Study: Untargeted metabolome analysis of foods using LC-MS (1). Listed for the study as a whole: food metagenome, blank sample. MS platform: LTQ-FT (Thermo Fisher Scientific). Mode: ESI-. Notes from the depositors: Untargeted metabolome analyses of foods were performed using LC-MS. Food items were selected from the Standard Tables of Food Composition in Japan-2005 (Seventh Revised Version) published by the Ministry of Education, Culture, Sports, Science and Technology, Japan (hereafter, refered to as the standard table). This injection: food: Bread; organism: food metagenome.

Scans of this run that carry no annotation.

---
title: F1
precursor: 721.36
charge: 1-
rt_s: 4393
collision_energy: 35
mz_values: [397.20, 469.17, 470.27, 638.46, 661.63, 662.70, 675.14, 676.30]
intensity_values: [7, 3, 2, 2, 42, 4, 100, 23]

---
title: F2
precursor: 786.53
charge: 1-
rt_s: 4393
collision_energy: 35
mz_values: [279.27, 281.30, 283.17, 284.37, 415.29, 416.19, 417.30, 418.41, 419.26, 420.27, 435.37, 437.46, 438.23, 699.42, 700.46]
intensity_values: [2, 2, 8, 3, 4, 2, 7, 3, 16, 5, 3, 3, 3, 100, 100]

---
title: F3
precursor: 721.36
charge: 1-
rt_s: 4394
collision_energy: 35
mz_values: [397.12, 415.20, 468.27, 469.21, 660.57, 661.66, 675.23]
intensity_values: [14, 3, 4, 4, 53, 16, 100]

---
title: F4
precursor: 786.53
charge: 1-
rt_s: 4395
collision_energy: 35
mz_values: [279.28, 281.35, 283.33, 415.27, 417.36, 419.33, 437.38, 699.42]
intensity_values: [3, 2, 5, 4, 5, 12, 4, 100]

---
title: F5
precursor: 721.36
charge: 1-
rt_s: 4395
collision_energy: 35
mz_values: [397.10, 469.32, 470.19, 661.58, 662.65, 675.15, 676.24]
intensity_values: [5, 4, 7, 90, 10, 100, 36]

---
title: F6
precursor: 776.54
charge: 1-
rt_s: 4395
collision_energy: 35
mz_values: [255.29, 452.32, 494.29, 578.52, 596.38, 716.46, 757.84]
intensity_values: [7, 9, 4, 3, 7, 100, 3]

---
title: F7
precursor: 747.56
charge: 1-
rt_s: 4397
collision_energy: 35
mz_values: [460.11, 497.37, 687.56, 688.69]
intensity_values: [2, 4, 47, 100]

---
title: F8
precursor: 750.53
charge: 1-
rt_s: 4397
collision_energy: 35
mz_values: [690.46, 691.48]
intensity_values: [42, 100]

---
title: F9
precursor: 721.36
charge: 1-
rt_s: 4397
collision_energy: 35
mz_values: [397.27, 415.22, 468.10, 469.06, 660.47, 661.66, 674.73, 675.33, 684.66]
intensity_values: [7, 5, 4, 5, 96, 39, 10, 100, 2]

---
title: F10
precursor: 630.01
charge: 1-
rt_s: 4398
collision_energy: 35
mz_values: [377.02, 378.01, 378.97]
intensity_values: [30, 35, 100]

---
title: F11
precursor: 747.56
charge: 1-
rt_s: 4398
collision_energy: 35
mz_values: [496.79, 687.69, 688.79, 689.62]
intensity_values: [3, 3, 30, 100]

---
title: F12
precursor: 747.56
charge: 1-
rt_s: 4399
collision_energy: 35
mz_values: [687.56]
intensity_values: [100]

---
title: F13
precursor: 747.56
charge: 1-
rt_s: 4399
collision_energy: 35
mz_values: [497.27, 687.58, 688.70]
intensity_values: [3, 13, 100]

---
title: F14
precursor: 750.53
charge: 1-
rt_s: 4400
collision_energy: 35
mz_values: [690.51, 691.47]
intensity_values: [73, 100]

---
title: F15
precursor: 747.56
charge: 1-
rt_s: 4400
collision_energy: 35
mz_values: [688.62, 689.62]
intensity_values: [20, 100]

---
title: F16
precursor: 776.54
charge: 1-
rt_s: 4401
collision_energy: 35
mz_values: [255.28, 281.37, 452.27, 494.26, 578.41, 596.32, 688.63, 689.55, 716.45]
intensity_values: [7, 3, 6, 3, 4, 9, 3, 3, 100]

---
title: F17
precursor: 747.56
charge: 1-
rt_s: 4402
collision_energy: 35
mz_values: [687.62]
intensity_values: [100]

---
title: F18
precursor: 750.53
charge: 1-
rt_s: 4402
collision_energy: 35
mz_values: [689.86, 690.52]
intensity_values: [30, 100]

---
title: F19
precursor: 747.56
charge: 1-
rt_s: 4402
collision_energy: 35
mz_values: [687.73, 688.60]
intensity_values: [21, 100]

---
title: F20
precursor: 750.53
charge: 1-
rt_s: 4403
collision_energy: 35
mz_values: [690.48, 691.49]
intensity_values: [100, 96]

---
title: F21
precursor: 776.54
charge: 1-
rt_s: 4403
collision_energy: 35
mz_values: [255.29, 452.37, 596.40, 688.49, 716.41]
intensity_values: [4, 5, 7, 4, 100]

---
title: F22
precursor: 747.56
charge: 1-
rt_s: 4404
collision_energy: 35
mz_values: [687.58]
intensity_values: [100]

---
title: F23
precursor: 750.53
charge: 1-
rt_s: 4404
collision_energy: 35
mz_values: [688.99, 689.87, 690.62]
intensity_values: [7, 81, 100]

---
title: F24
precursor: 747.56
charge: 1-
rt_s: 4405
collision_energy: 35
mz_values: [687.70, 688.89, 689.74]
intensity_values: [3, 44, 100]

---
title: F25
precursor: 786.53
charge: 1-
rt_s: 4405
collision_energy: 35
mz_values: [281.30, 283.41, 415.41, 416.72, 417.37, 419.31, 420.39, 437.37, 699.42, 700.44]
intensity_values: [4, 7, 3, 3, 4, 18, 4, 6, 100, 52]

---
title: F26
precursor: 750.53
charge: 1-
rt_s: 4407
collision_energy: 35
mz_values: [689.79, 690.59]
intensity_values: [48, 100]

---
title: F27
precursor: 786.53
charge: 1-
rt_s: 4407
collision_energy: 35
mz_values: [279.24, 281.39, 282.52, 283.29, 415.18, 416.28, 417.25, 418.26, 419.28, 420.34, 435.46, 437.29, 438.29, 699.44, 700.43]
intensity_values: [2, 2, 2, 7, 6, 3, 5, 4, 16, 6, 2, 5, 2, 100, 82]

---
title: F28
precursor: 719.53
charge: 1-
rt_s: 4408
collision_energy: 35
mz_values: [659.56]
intensity_values: [100]

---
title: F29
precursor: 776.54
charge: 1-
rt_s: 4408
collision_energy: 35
mz_values: [452.09, 596.09, 687.64, 716.49, 717.59]
intensity_values: [2, 2, 11, 29, 100]

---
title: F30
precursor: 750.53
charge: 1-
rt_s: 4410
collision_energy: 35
mz_values: [690.47, 691.50, 692.46, 702.60]
intensity_values: [5, 35, 100, 2]

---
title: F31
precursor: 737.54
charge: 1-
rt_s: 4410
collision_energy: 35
mz_values: [660.58, 687.63, 719.35]
intensity_values: [2, 100, 4]

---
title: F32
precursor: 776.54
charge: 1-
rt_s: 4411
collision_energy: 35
mz_values: [255.43, 687.71, 689.46, 716.47, 717.56]
intensity_values: [2, 10, 3, 36, 100]

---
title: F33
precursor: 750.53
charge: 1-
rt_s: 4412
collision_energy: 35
mz_values: [630.22, 690.33, 691.64, 692.55, 716.01]
intensity_values: [2, 6, 22, 100, 3]

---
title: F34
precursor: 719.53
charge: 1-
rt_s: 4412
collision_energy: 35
mz_values: [659.59]
intensity_values: [100]

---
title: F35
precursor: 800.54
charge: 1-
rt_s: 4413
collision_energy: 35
mz_values: [279.21, 518.32, 740.46]
intensity_values: [2, 2, 100]

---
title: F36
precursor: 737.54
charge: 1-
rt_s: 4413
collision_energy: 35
mz_values: [485.25, 687.63]
intensity_values: [3, 100]

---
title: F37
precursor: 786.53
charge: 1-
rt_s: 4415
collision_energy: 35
mz_values: [279.36, 281.39, 283.37, 415.29, 417.29, 419.39, 437.41, 699.45]
intensity_values: [3, 2, 5, 5, 6, 14, 4, 100]

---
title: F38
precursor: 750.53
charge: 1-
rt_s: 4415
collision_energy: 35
mz_values: [499.86, 690.46, 691.66, 692.61, 716.08]
intensity_values: [2, 5, 21, 100, 3]

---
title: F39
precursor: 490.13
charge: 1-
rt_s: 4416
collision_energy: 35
mz_values: [452.36, 454.30]
intensity_values: [2, 100]

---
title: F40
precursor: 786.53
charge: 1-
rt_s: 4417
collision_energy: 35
mz_values: [279.32, 283.31, 415.24, 417.38, 419.38, 437.37, 699.44]
intensity_values: [2, 6, 2, 3, 13, 4, 100]
